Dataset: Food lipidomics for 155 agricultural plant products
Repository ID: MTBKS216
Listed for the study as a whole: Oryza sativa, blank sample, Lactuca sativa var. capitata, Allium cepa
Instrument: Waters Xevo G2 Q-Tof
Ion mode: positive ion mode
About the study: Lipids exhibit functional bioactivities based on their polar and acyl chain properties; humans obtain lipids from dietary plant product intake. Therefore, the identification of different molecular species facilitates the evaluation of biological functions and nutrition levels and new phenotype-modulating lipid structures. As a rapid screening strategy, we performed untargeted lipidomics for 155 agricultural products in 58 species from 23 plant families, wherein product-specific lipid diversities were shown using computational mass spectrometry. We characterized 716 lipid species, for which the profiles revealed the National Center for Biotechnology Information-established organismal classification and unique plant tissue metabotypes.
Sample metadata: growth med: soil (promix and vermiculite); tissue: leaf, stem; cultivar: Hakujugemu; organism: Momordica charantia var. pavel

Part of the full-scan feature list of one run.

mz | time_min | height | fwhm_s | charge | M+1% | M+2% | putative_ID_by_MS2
842.589 | 4.87 | 1.1e4 | 22 | 1 | 48 | - | PS 40:3, C46H84NO10P [M+H]+
634.538 | 4.90 | 4.2e4 | 8 | 1 | 48 | 20 |
778.628 | 4.90 | 4.4e3 | 14 | 1 | 36 | - |
676.584 | 4.90 | 2.6e3 | 11 | - | - | - |
763.596 | 4.93 | 1.9e3 | 19 | - | - | - |
891.524 | 4.96 | 3.7e4 | 6 | 1 | 72 | 40 |
890.513 | 4.96 | 6.1e3 | 12 | - | - | - |
869.552 | 4.96 | 3.9e3 | 5 | 1 | 48 | - |
791.628 | 4.96 | 3.3e3 | 8 | 1 | 17 | - |
788.613 | 4.99 | 2.3e4 | 12 | 1 | 52 | - | PC 36:1, C44H86NO8P [M+H]+
798.640 | 4.99 | 6.0e3 | 6 | 1 | 41 | 39 |
890.520 | 4.99 | 4.5e3 | 10 | - | - | - |
584.525 | 4.99 | 2.8e3 | 6 | - | - | - |
429.371 | 5.03 | 4.0e3 | 12 | 1 | 35 | - |
998.721 | 5.03 | 2.7e3 | 9 | 1 | 50 | - |
622.540 | 5.03 | 3.9e3 | 7 | 1 | 58 | 34 |
830.669 | 5.05 | 9.8e3 | 6 | 1 | 54 | - |
499.473 | 5.05 | 2.6e3 | 5 | 1 | 38 | - |
680.477 | 5.07 | 1.4e4 | 6 | 1 | 42 | - | C42H67NO4P+
759.554 | 5.07 | 2.9e3 | 8 | - | - | - |
610.538 | 5.10 | 7.3e4 | 6 | 1 | 42 | 9 | C37H72NO5+
663.451 | 5.10 | 4.6e4 | 6 | 1 | 48 | 11 |
722.516 | 5.10 | 8.5e3 | 6 | - | - | - |
721.503 | 5.10 | 7.9e3 | 6 | - | - | - |
652.585 | 5.10 | 6.2e3 | 7 | 1 | 38 | - |
909.533 | 5.10 | 6.0e3 | 9 | 1 | 78 | 37 |
313.273 | 5.10 | 5.7e3 | 6 | 1 | 20 | - |
615.495 | 5.10 | 4.8e3 | 8 | - | - | - |
593.507 | 5.10 | 2.8e3 | 8 | - | - | - |
903.560 | 5.10 | 2.4e3 | 16 | - | - | - |
796.568 | 5.10 | 1.7e3 | 6 | - | - | - |
551.423 | 5.12 | 2.7e3 | 9 | - | - | - |
624.553 | 5.12 | 2.6e3 | 8 | 1 | 22 | - |
651.568 | 5.12 | 1.7e3 | 8 | - | - | - |
610.470 | 5.13 | 1.8e3 | 11 | - | - | - |
877.654 | 5.15 | 8.0e3 | 7 | 1 | 57 | 20 |
850.655 | 5.16 | 3.1e4 | 5 | 1 | 60 | 18 |
565.564 | 5.16 | 9.7e3 | 6 | - | - | - |
575.501 | 5.16 | 8.0e3 | 9 | 1 | 37 | - |
814.630 | 5.16 | 5.5e3 | 11 | 1 | 39 | - |
838.653 | 5.16 | 4.4e3 | 6 | 1 | 47 | - |
844.601 | 5.16 | 2.9e3 | 30 | 1 | 62 | - |
856.606 | 5.16 | 2.5e3 | 9 | - | - | - |
885.551 | 5.18 | 6.0e4 | 6 | 1 | 65 | 22 |
654.602 | 5.18 | 3.0e4 | 5 | 1 | 44 | - |
804.645 | 5.18 | 1.9e4 | 8 | 1 | 53 | - |
975.715 | 5.22 | 4.5e3 | 6 | - | - | - |
991.740 | 5.22 | 4.1e3 | 9 | 1 | 47 | - |
1095.752 | 5.22 | 2.4e3 | 6 | - | - | - |
893.539 | 5.26 | 9.2e5 | 10 | 1 | 71 | 36 |
895.414 | 5.26 | 4.7e3 | 8 | - | - | - |
1341.812 | 5.26 | 2.0e3 | 6 | - | - | - |
892.532 | 5.28 | 1.1e5 | 10 | - | - | - |
844.685 | 5.30 | 3.5e4 | 9 | 1 | 53 | 16 | C48H93NO10 [M+H]+
636.555 | 5.30 | 1.6e4 | 8 | 1 | 45 | 11 | DG 36:3, C39H70O5 [M+NH4]+
798.599 | 5.30 | 1.0e4 | 9 | 1 | 51 | - | PE 40:3, C45H84NO8P [M+H]+
570.441 | 5.30 | 7.4e3 | 13 | 1 | 52 | - |
937.531 | 5.30 | 4.7e3 | 7 | 1 | 49 | 32 |
891.524 | 5.30 | 4.5e3 | 8 | - | - | - |
682.630 | 5.30 | 2.6e3 | 7 | 1 | 59 | - |
619.530 | 5.30 | 1.7e3 | 10 | - | - | - |
552.431 | 5.35 | 2.8e4 | 18 | 1 | 53 | - |
907.520 | 5.35 | 8.1e3 | 10 | 1 | 60 | 36 |
587.544 | 5.35 | 3.4e3 | 8 | - | - | - |
951.584 | 5.35 | 2.5e3 | 12 | - | - | - |
601.521 | 5.35 | 1.8e3 | 7 | - | - | - |
852.668 | 5.38 | 2.6e5 | 9 | 1 | 58 | 18 |
395.364 | 5.38 | 3.1e3 | 6 | - | - | - |
806.658 | 5.38 | 2.5e3 | 9 | - | - | - |
612.554 | 5.42 | 1.8e4 | 6 | 1 | 45 | - | DG 34:1, C37H70O5 [M+NH4]+
870.619 | 5.42 | 1.7e4 | 14 | - | - | - | PS 42:3, C48H88NO10P [M+H]+
656.613 | 5.42 | 5.3e3 | 11 | - | - | - |
756.553 | 5.42 | 5.0e3 | 45 | 1 | 56 | - |
818.657 | 5.42 | 3.7e3 | 8 | - | - | - |
758.566 | 5.42 | 3.0e3 | 39 | - | - | - |
784.584 | 5.42 | 2.8e3 | 32 | - | - | - |
877.659 | 5.42 | 2.2e3 | 15 | 1 | 78 | - |
857.620 | 5.42 | 2.1e3 | 8 | 1 | 66 | - |
842.599 | 5.42 | 1.8e3 | 12 | - | - | - |
688.489 | 5.42 | 1.7e3 | 17 | - | - | - |
843.594 | 5.42 | 1.7e3 | 15 | - | - | - |
826.675 | 5.45 | 2.4e4 | 6 | 1 | 58 | - |
668.617 | 5.45 | 1.8e4 | 6 | 1 | 44 | - |
870.623 | 5.45 | 1.4e4 | 26 | - | - | - | PS 42:3, C48H88NO10P [M+H]+
808.665 | 5.45 | 5.2e3 | 8 | - | - | - |
840.655 | 5.45 | 5.1e3 | 12 | - | - | - |
872.623 | 5.45 | 2.4e3 | 13 | - | - | - |
535.427 | 5.48 | 2.0e4 | 17 | 1 | 43 | 11 |
545.511 | 5.48 | 6.4e3 | 16 | 1 | 42 | - |
976.734 | 5.48 | 5.5e3 | 8 | 1 | 64 | - |
814.630 | 5.48 | 4.5e3 | 12 | 1 | 47 | - |
554.436 | 5.48 | 3.1e3 | 18 | 1 | 23 | - |
784.661 | 5.48 | 2.8e3 | 6 | - | - | - |
577.519 | 5.48 | 2.0e3 | 8 | - | - | - |
949.713 | 5.48 | 2.0e3 | 6 | - | - | - |
993.762 | 5.48 | 1.8e3 | 10 | 1 | 58 | - |
578.514 | 5.51 | 3.1e3 | 8 | - | - | - |
858.701 | 5.52 | 1.5e4 | 6 | 1 | 58 | 14 | C49H95NO10 [M+H]+
812.614 | 5.52 | 7.7e3 | 12 | 1 | 48 | - |
561.486 | 5.52 | 7.2e3 | 6 | - | - | - |
800.616 | 5.55 | 1.0e4 | 8 | 1 | 45 | - | PE 40:2, C45H86NO8P [M+H]+
952.595 | 5.55 | 1.8e3 | 28 | - | - | - |
893.542 | 5.59 | 8.3e4 | 8 | 1 | 75 | 41 |
638.572 | 5.59 | 1.2e4 | 7 | 1 | 47 | - | C39H76NO5+
533.453 | 5.59 | 2.5e3 | 6 | - | - | - |
953.585 | 5.59 | 1.7e3 | 23 | - | - | - |
892.536 | 5.61 | 9.7e3 | 6 | - | - | - |
866.691 | 5.61 | 2.9e3 | 6 | - | - | - |
551.425 | 5.64 | 3.8e3 | 14 | - | - | - |
872.638 | 5.64 | 2.6e3 | 19 | - | - | - |
670.640 | 5.64 | 2.6e3 | 5 | - | - | - |
854.686 | 5.66 | 9.4e4 | 7 | 1 | 55 | 18 | C53H92NO7+
816.670 | 5.66 | 9.0e3 | 8 | 1 | 55 | - |
952.739 | 5.66 | 5.1e3 | 7 | 1 | 52 | 20 |
1575.170 | 5.66 | 4.2e3 | 5 | 1 | 101 | - |
563.502 | 5.66 | 3.3e3 | 7 | - | - | - |
757.556 | 5.66 | 2.7e3 | 35 | - | - | - |
682.633 | 5.69 | 2.6e5 | 9 | 1 | 47 | 13 | C42H83NO5 [M+H]+
828.670 | 5.69 | 3.7e4 | 7 | 1 | 57 | - | C51H90NO7+
1044.774 | 5.69 | 2.8e4 | 9 | 1 | 62 | 27 |
1072.770 | 5.69 | 1.5e4 | 8 | - | - | - |
1364.266 | 5.69 | 6.4e3 | 5 | - | - | - |
652.623 | 5.69 | 3.6e3 | 9 | - | - | - |
401.291 | 5.69 | 2.2e3 | 7 | - | - | - |
842.663 | 5.69 | 1.7e3 | 10 | - | - | - |
741.698 | 5.72 | 3.2e3 | 7 | - | - | - |
916.568 | 5.72 | 2.2e3 | 11 | - | - | - |
704.612 | 5.72 | 1.8e3 | 7 | 1 | 36 | 19 |
685.634 | 5.75 | 2.2e3 | 14 | - | - | - |
778.535 | 5.75 | 2.0e3 | 47 | 1 | 59 | - |
826.631 | 5.78 | 6.0e4 | 8 | 1 | 53 | - | PE 42:3, C47H88NO8P [M+H]+
872.718 | 5.78 | 5.3e4 | 7 | 1 | 55 | 18 | C50H97NO10 [M+H]+
710.665 | 5.78 | 4.3e3 | 7 | - | - | - |
664.592 | 5.78 | 4.3e3 | 6 | - | - | - |
780.544 | 5.78 | 2.1e3 | 13 | - | - | - |
842.676 | 5.81 | 2.1e3 | 11 | - | - | - |
869.557 | 5.83 | 1.2e4 | 6 | - | - | - |
870.567 | 5.83 | 1.1e4 | 8 | - | - | - |
887.564 | 5.83 | 4.7e3 | 8 | 1 | 66 | 13 |
887.576 | 5.85 | 3.4e3 | 12 | - | - | - |
814.648 | 5.85 | 3.0e3 | 9 | 1 | 27 | 32 |
448.833 | 5.85 | 1.9e3 | 14 | 2 | 53 | - |
830.684 | 5.88 | 2.2e5 | 7 | 1 | 57 | 19 | C51H92NO7+
684.647 | 5.88 | 4.0e4 | 7 | - | - | - | C42H86NO5+
1052.777 | 5.88 | 2.0e4 | 7 | 1 | 70 | 23 |
395.366 | 5.88 | 1.4e4 | 9 | 1 | 32 | - |
401.288 | 5.88 | 1.2e4 | 7 | - | - | - |
813.659 | 5.88 | 4.8e3 | 7 | - | - | - |
835.644 | 5.88 | 2.3e3 | 15 | 1 | 51 | - |
896.678 | 5.88 | 2.3e3 | 11 | 1 | 59 | - |
1002.760 | 5.92 | 8.4e3 | 6 | 1 | 62 | 28 |
519.297 | 5.92 | 5.0e3 | 6 | - | - | - |
915.706 | 5.92 | 1.9e3 | 9 | - | - | - |
666.638 | 5.95 | 7.4e4 | 7 | - | - | - | C42H84NO4+
697.653 | 5.95 | 2.0e4 | 10 | - | - | - |
668.644 | 5.95 | 8.3e3 | 7 | - | - | - |
855.707 | 5.95 | 4.7e3 | 6 | - | - | - |
868.684 | 5.95 | 2.8e3 | 19 | - | - | - |
800.644 | 5.95 | 2.3e3 | 12 | - | - | - |
856.702 | 5.98 | 3.9e4 | 7 | 1 | 56 | 17 |
798.638 | 5.98 | 1.2e4 | 9 | - | - | - |
1046.788 | 5.98 | 1.0e4 | 9 | 1 | 70 | 28 |
894.548 | 5.98 | 1.8e3 | 15 | - | - | - |
859.720 | 5.98 | 1.8e3 | 12 | - | - | - |
391.283 | 5.98 | 1.6e3 | 48 | - | - | - |
886.731 | 6.02 | 1.4e4 | 10 | - | - | - |
840.647 | 6.02 | 8.5e3 | 8 | - | - | - |
589.518 | 6.02 | 6.7e3 | 8 | - | - | - |
828.645 | 6.06 | 2.0e4 | 9 | 1 | 55 | - | PE 42:2, C47H90NO8P [M+H]+
782.642 | 6.06 | 2.0e4 | 9 | 1 | 59 | 21 |
824.683 | 6.06 | 7.5e3 | 8 | - | - | - |
765.623 | 6.06 | 4.4e3 | 7 | 1 | 48 | 11 |
810.674 | 6.06 | 2.9e3 | 5 | - | - | - |
764.637 | 6.06 | 2.7e3 | 7 | - | - | - |
747.605 | 6.08 | 2.5e4 | 9 | 1 | 60 | 17 |
561.488 | 6.11 | 2.6e3 | 6 | - | - | - |
871.570 | 6.14 | 1.3e6 | 10 | 1 | 58 | 18 |
668.653 | 6.14 | 1.7e4 | 9 | 1 | 45 | - |
844.702 | 6.14 | 8.4e3 | 8 | 1 | 49 | 17 |
1054.786 | 6.14 | 2.9e3 | 5 | 1 | 60 | - |
1072.799 | 6.14 | 2.5e3 | 10 | 1 | 79 | 30 |
870.574 | 6.14 | 2.0e3 | 22 | - | - | - |
1458.943 | 6.16 | 3.7e3 | 13 | 1 | 98 | - |
870.735 | 6.16 | 2.2e3 | 7 | - | - | - |
710.663 | 6.19 | 1.1e5 | 7 | 1 | 51 | 12 |
1022.785 | 6.19 | 5.5e4 | 7 | 1 | 66 | 25 | C59H108NO12+
832.702 | 6.19 | 1.3e4 | 7 | - | - | - | C51H94NO7+
681.655 | 6.19 | 3.0e3 | 6 | - | - | - |
569.433 | 6.23 | 7.7e3 | 15 | 1 | 34 | - |
568.425 | 6.23 | 3.7e3 | 14 | - | - | - |
768.664 | 6.26 | 1.8e4 | 7 | - | - | - |
1048.801 | 6.26 | 4.8e3 | 9 | 1 | 72 | 29 |
901.750 | 6.26 | 3.5e3 | 7 | - | - | - |
858.544 | 6.26 | 1.8e3 | 7 | - | - | - |
978.780 | 6.26 | 1.7e3 | 12 | 1 | 88 | 46 |
854.663 | 6.29 | 1.3e4 | 9 | 1 | 51 | - | PE 44:3, C49H92NO8P [M+H]+
766.648 | 6.29 | 6.9e3 | 10 | - | - | - |
842.669 | 6.32 | 3.5e3 | 10 | 1 | 31 | 23 |
429.320 | 6.34 | 3.7e3 | 7 | - | - | - |
858.716 | 6.36 | 8.0e4 | 7 | 1 | 64 | 19 | C53H96NO7+
1030.792 | 6.36 | 1.8e4 | 6 | 1 | 65 | 25 |
1460.959 | 6.36 | 5.9e3 | 11 | 1 | 76 | 48 |
395.363 | 6.36 | 4.8e3 | 7 | 1 | 25 | - |
863.676 | 6.36 | 2.8e3 | 6 | - | - | - |
712.679 | 6.39 | 1.4e4 | 8 | 1 | 48 | 13 |
694.669 | 6.44 | 2.3e4 | 5 | 1 | 43 | 12 | C44H88NO4+
724.678 | 6.44 | 1.6e4 | 7 | - | - | - |
1024.801 | 6.44 | 7.1e3 | 7 | 1 | 64 | 24 |
553.438 | 6.47 | 3.0e4 | 18 | 1 | 40 | 9 |
552.430 | 6.50 | 9.6e3 | 14 | - | - | - |
857.688 | 6.54 | 2.1e3 | 7 | - | - | - |
868.674 | 6.54 | 1.9e3 | 7 | 1 | 58 | - |
829.705 | 6.56 | 8.5e3 | 5 | 1 | 74 | 18 |
814.671 | 6.57 | 5.5e3 | 5 | - | - | - |
1050.817 | 6.58 | 1.1e4 | 5 | 1 | 60 | 27 |
696.686 | 6.62 | 6.9e3 | 5 | 1 | 50 | 12 |
782.642 | 6.63 | 2.6e3 | 11 | 1 | 64 | - |
1462.976 | 6.65 | 2.9e3 | 12 | 1 | 94 | - |
738.696 | 6.67 | 8.7e3 | 5 | 1 | 44 | 13 |
708.683 | 6.67 | 3.3e3 | 5 | 1 | 45 | - |
756.554 | 6.76 | 2.3e3 | 11 | - | - | - |
720.651 | 6.77 | 3.5e3 | 2 | - | - | - |
882.691 | 6.77 | 1.9e3 | 5 | - | - | - |
720.646 | 6.78 | 3.2e3 | 5 | 1 | 57 | - |
749.611 | 6.80 | 1.7e3 | 2 | - | - | - |
886.745 | 6.82 | 8.5e3 | 4 | 1 | 69 | 18 |
873.578 | 6.82 | 2.3e3 | 12 | - | - | - |
862.686 | 6.83 | 3.8e3 | 2 | 1 | 51 | - |
749.621 | 6.85 | 2.8e3 | 5 | 1 | 68 | - |
1052.828 | 6.85 | 1.7e3 | 5 | - | - | - |
391.283 | 6.85 | 1.9e3 | 9 | - | - | - |
893.538 | 6.88 | 1.9e3 | 12 | - | - | - |
1464.987 | 6.89 | 2.0e3 | 11 | 1 | 91 | - |
722.702 | 6.92 | 2.4e3 | 4 | 1 | 50 | 17 |
864.630 | 6.92 | 1.2e4 | 5 | 1 | 59 | - |
829.705 | 6.92 | 4.1e3 | 4 | 1 | 56 | - |
866.637 | 6.94 | 2.8e3 | 4 | - | - | - |
756.550 | 6.94 | 1.6e3 | 7 | - | - | - |
918.747 | 7.01 | 1.6e3 | 4 | - | - | - |
876.705 | 7.01 | 5.0e3 | 4 | 1 | 64 | - |
391.283 | 7.02 | 1.9e3 | 13 | - | - | - |
855.518 | 7.06 | 2.3e3 | 5 | 1 | 63 | - |
756.545 | 7.07 | 1.7e3 | 5 | 1 | 52 | - |
748.612 | 7.07 | 1.8e3 | 4 | 1 | 73 | - |
722.657 | 7.07 | 1.6e3 | 3 | - | - | - |
766.648 | 7.08 | 5.6e3 | 5 | 1 | 54 | - |
857.521 | 7.08 | 2.2e3 | 5 | 1 | 63 | - |
535.428 | 7.09 | 9.3e3 | 7 | 1 | 46 | - |
864.704 | 7.10 | 5.9e3 | 5 | 1 | 56 | 22 |
595.484 | 7.12 | 2.0e3 | 5 | - | - | - |
796.637 | 7.13 | 4.0e3 | 5 | 1 | 28 | - |
197.081 | 7.13 | 3.6e3 | 5 | - | - | - |
903.524 | 7.13 | 3.3e3 | 5 | 1 | 58 | - |
901.523 | 7.13 | 2.7e3 | 4 | 1 | 50 | - |
812.652 | 7.14 | 4.2e4 | 5 | 1 | 60 | 19 |
854.689 | 7.14 | 8.6e3 | 4 | 1 | 45 | - |
853.680 | 7.14 | 7.5e3 | 5 | - | - | - |
795.624 | 7.14 | 7.0e3 | 6 | - | - | - |
698.585 | 7.14 | 6.9e3 | 4 | 1 | 61 | - |
840.685 | 7.14 | 3.5e3 | 4 | 1 | 63 | - |
890.720 | 7.21 | 2.6e5 | 5 | 1 | 64 | 21 |
932.760 | 7.21 | 2.6e4 | 7 | 1 | 49 | 14 |
931.747 | 7.21 | 1.9e4 | 6 | - | - | - |
918.748 | 7.21 | 8.5e3 | 8 | 1 | 64 | 22 |
895.672 | 7.21 | 6.1e3 | 7 | - | - | - |
904.738 | 7.21 | 4.1e3 | 6 | 1 | 61 | - |
1006.804 | 7.21 | 4.0e3 | 7 | 1 | 71 | - |
960.769 | 7.21 | 3.3e3 | 6 | 1 | 68 | 36 |
911.646 | 7.21 | 2.2e3 | 6 | 1 | 60 | - |
960.759 | 7.23 | 3.1e3 | 8 | 1 | 72 | 38 |
852.700 | 7.25 | 2.6e3 | 5 | 1 | 69 | - |
914.777 | 7.27 | 9.0e3 | 6 | 1 | 68 | 22 |
919.741 | 7.29 | 2.3e3 | 3 | - | - | - |
878.718 | 7.30 | 3.0e3 | 3 | - | - | - |
882.737 | 7.31 | 2.3e3 | 3 | - | - | - |
840.705 | 7.31 | 8.3e3 | 5 | 1 | 63 | - |
594.477 | 7.32 | 4.7e3 | 8 | 1 | 47 | - |
980.280 | 7.32 | 1.8e3 | 2 | 1 | 74 | 79 |
872.572 | 7.32 | 2.6e3 | 36 | 1 | 35 | 9 |
866.720 | 7.38 | 2.5e4 | 6 | 1 | 56 | 16 | TG 52:7, C55H92O6 [M+NH4]+
908.759 | 7.38 | 4.1e3 | 4 | 1 | 66 | 24 |
907.744 | 7.38 | 2.4e3 | 11 | - | - | - |
391.283 | 7.38 | 1.7e3 | 16 | - | - | - |
897.689 | 7.46 | 3.9e3 | 5 | 1 | 58 | - |
892.735 | 7.48 | 1.9e5 | 6 | 1 | 61 | 22 | TG 54:8, C57H94O6 [M+NH4]+
934.773 | 7.48 | 2.1e4 | 8 | 1 | 46 | - |
933.762 | 7.48 | 1.5e4 | 6 | - | - | - | C59H101N2O6+
920.765 | 7.48 | 7.2e3 | 6 | 1 | 62 | 14 |
906.752 | 7.48 | 2.6e3 | 6 | - | - | - |
1009.820 | 7.48 | 2.6e3 | 5 | - | - | - |
913.665 | 7.48 | 1.7e3 | 5 | - | - | - |
896.760 | 7.50 | 1.9e3 | 7 | - | - | - |
855.724 | 7.52 | 3.3e3 | 6 | 1 | 20 | - |
928.800 | 7.52 | 1.9e3 | 9 | - | - | - |
854.725 | 7.54 | 3.8e3 | 8 | - | - | - |
940.795 | 7.54 | 1.6e3 | 5 | 1 | 68 | - |
829.704 | 7.55 | 5.1e3 | 8 | 1 | 62 | 19 |
704.633 | 7.57 | 7.3e3 | 5 | 1 | 57 | 21 |
918.750 | 7.57 | 3.9e3 | 4 | 1 | 74 | - |
842.720 | 7.58 | 5.9e3 | 6 | 1 | 56 | 18 |
880.737 | 7.58 | 3.9e3 | 5 | 1 | 58 | - |
1008.838 | 7.62 | 3.4e3 | 10 | - | - | - |
537.441 | 7.65 | 6.5e4 | 11 | 1 | 35 | 7 |
536.435 | 7.65 | 6.4e4 | 18 | - | - | - |
1181.776 | 7.65 | 2.4e3 | 6 | 1 | 60 | - |
688.489 | 7.65 | 2.3e3 | 42 | - | - | - |
535.428 | 7.66 | 1.3e4 | 8 | - | - | - |
581.434 | 7.66 | 1.2e4 | 8 | 1 | 48 | 13 |
553.439 | 7.66 | 6.7e3 | 8 | 1 | 45 | 6 |
595.481 | 7.68 | 2.0e3 | 7 | - | - | - |
984.825 | 7.68 | 1.7e3 | 9 | - | - | - |
868.735 | 7.71 | 2.9e5 | 7 | 1 | 59 | 19 | TG 52:6, C55H94O6 [M+NH4]+
910.774 | 7.71 | 2.2e4 | 8 | 1 | 49 | - |
909.762 | 7.71 | 1.9e4 | 8 | - | - | - |
942.808 | 7.71 | 1.5e4 | 7 | 1 | 64 | 12 |
938.781 | 7.71 | 4.1e3 | 7 | - | - | - |
873.692 | 7.71 | 3.3e3 | 8 | 1 | 65 | - |
764.633 | 7.71 | 1.9e3 | 12 | 1 | 42 | - |
938.804 | 7.74 | 4.0e3 | 12 | 1 | 45 | - |
924.793 | 7.74 | 2.0e3 | 11 | - | - | - |
894.751 | 7.78 | 1.8e5 | 7 | 1 | 61 | 23 | C57H100NO6+
936.791 | 7.78 | 1.5e4 | 7 | - | - | - |
935.778 | 7.78 | 1.4e4 | 7 | - | - | - |
922.779 | 7.78 | 5.8e3 | 8 | - | - | - |
1010.834 | 7.78 | 2.3e3 | 8 | - | - | - |
964.794 | 7.78 | 2.3e3 | 8 | - | - | - |
880.717 | 7.82 | 2.9e3 | 10 | 1 | 68 | - |
921.756 | 7.82 | 2.1e3 | 13 | - | - | - |
995.862 | 7.82 | 1.7e3 | 10 | - | - | - |
818.724 | 7.85 | 3.5e3 | 8 | 1 | 55 | - |
920.769 | 7.85 | 3.3e3 | 6 | - | - | - |
766.649 | 7.87 | 6.0e5 | 7 | 1 | 58 | 18 |
855.521 | 7.87 | 2.0e4 | 9 | 1 | 53 | 108 |
749.624 | 7.87 | 1.4e4 | 6 | 1 | 54 | 21 |
844.739 | 7.87 | 1.2e4 | 7 | 1 | 61 | 23 | C53H98NO6+
808.692 | 7.87 | 9.9e3 | 7 | 1 | 51 | 15 |
771.608 | 7.87 | 5.9e3 | 7 | 1 | 58 | - |
795.686 | 7.87 | 4.1e3 | 7 | 1 | 23 | - |
780.669 | 7.87 | 2.3e3 | 9 | 1 | 55 | - |
882.752 | 7.90 | 2.8e3 | 13 | - | - | - |
870.754 | 7.96 | 9.9e4 | 8 | 1 | 61 | 21 | C55H100NO6+
912.796 | 7.96 | 1.2e4 | 8 | 1 | 49 | - |
911.782 | 7.96 | 9.5e3 | 8 | - | - | - | C57H103N2O6+
1036.879 | 7.96 | 2.3e3 | 16 | - | - | - |
884.770 | 7.96 | 1.7e3 | 8 | - | - | - |
875.717 | 7.99 | 2.1e3 | 8 | - | - | - |
940.795 | 7.99 | 1.8e3 | 7 | 1 | 45 | - |
896.770 | 8.03 | 8.7e4 | 8 | 1 | 61 | 21 | TG 54:6, C57H98O6 [M+NH4]+
938.810 | 8.03 | 1.2e4 | 12 | 1 | 44 | - |
937.798 | 8.03 | 8.1e3 | 10 | - | - | - |
924.800 | 8.03 | 4.2e3 | 11 | 1 | 57 | - |
1012.859 | 8.03 | 1.9e3 | 10 | 1 | 94 | 17 |
901.727 | 8.05 | 3.1e3 | 10 | - | - | - |
820.735 | 8.13 | 1.9e3 | 9 | 1 | 57 | - |
922.786 | 8.16 | 4.3e3 | 3 | 1 | 62 | - |
884.762 | 8.16 | 1.7e3 | 7 | 1 | 55 | - |
682.648 | 8.17 | 1.1e4 | 6 | 1 | 47 | - |
409.378 | 8.17 | 2.1e3 | 5 | - | - | - |
884.775 | 8.17 | 1.8e3 | 7 | 1 | 53 | - |
708.663 | 8.20 | 2.5e3 | 7 | 1 | 55 | 27 |
888.793 | 8.21 | 1.1e4 | 5 | - | - | - |
889.808 | 8.21 | 4.0e3 | 5 | - | - | - |
851.708 | 8.21 | 2.8e3 | 6 | 1 | 81 | - |
846.754 | 8.23 | 6.8e4 | 5 | 1 | 58 | 19 | TG 50:3, C53H96O6 [M+NH4]+
887.781 | 8.23 | 7.0e3 | 5 | - | - | - |
916.805 | 8.23 | 2.1e3 | 9 | 1 | 83 | 21 |
860.765 | 8.23 | 1.6e3 | 4 | 1 | 66 | - |
872.769 | 8.28 | 8.2e4 | 6 | 1 | 59 | 20 | C55H102NO6+
914.808 | 8.28 | 1.1e4 | 6 | 1 | 56 | 16 |
913.796 | 8.28 | 7.7e3 | 6 | - | - | - |
877.728 | 8.28 | 3.0e3 | 6 | 1 | 62 | - |
988.857 | 8.28 | 2.5e3 | 6 | - | - | - |
942.817 | 8.32 | 2.5e3 | 6 | - | - | - |
898.783 | 8.34 | 7.2e4 | 6 | 1 | 61 | 23 | TG 54:5, C57H100O6 [M+NH4]+
939.808 | 8.34 | 6.6e3 | 9 | - | - | - |
926.812 | 8.34 | 3.3e3 | 8 | - | - | - |
968.828 | 8.34 | 1.8e3 | 6 | 1 | 78 | - |
940.823 | 8.35 | 1.1e4 | 6 | - | - | - |
796.736 | 8.35 | 2.5e3 | 9 | 1 | 45 | 11 |
672.624 | 8.38 | 3.0e3 | 7 | - | - | - |
871.564 | 8.40 | 1.8e3 | 5 | - | - | - |
688.606 | 8.40 | 1.8e3 | 6 | 1 | 49 | - |
822.754 | 8.43 | 3.6e3 | 7 | - | - | - |
1203.354 | 8.43 | 2.0e3 | 3 | - | - | - |
823.755 | 8.45 | 2.1e3 | 10 | - | - | - |
860.762 | 8.45 | 2.0e3 | 4 | 1 | 40 | - |
810.752 | 8.48 | 1.8e3 | 2 | - | - | - |
871.568 | 8.50 | 2.5e3 | 6 | - | - | - |
848.767 | 8.52 | 1.5e4 | 6 | 1 | 59 | 19 | TG 50:2, C53H98O6 [M+NH4]+
889.793 | 8.52 | 2.4e3 | 8 | - | - | - |
890.808 | 8.53 | 3.8e3 | 5 | 1 | 47 | - |
924.799 | 8.56 | 6.2e3 | 5 | 1 | 51 | - |
810.749 | 8.56 | 2.1e3 | 6 | 1 | 53 | 25 |
874.784 | 8.57 | 2.4e4 | 11 | 1 | 66 | 21 | TG 52:3, C55H100O6 [M+NH4]+
673.589 | 8.59 | 8.0e3 | 7 | 1 | 43 | 15 |
690.616 | 8.61 | 2.7e4 | 8 | 1 | 53 | 12 | C47H80NO2+
395.367 | 8.61 | 5.6e3 | 8 | 1 | 37 | 6 |
834.712 | 8.63 | 8.4e3 | 7 | 1 | 61 | - |
942.852 | 8.63 | 1.9e3 | 7 | - | - | - |
915.808 | 8.67 | 2.9e3 | 12 | - | - | - |
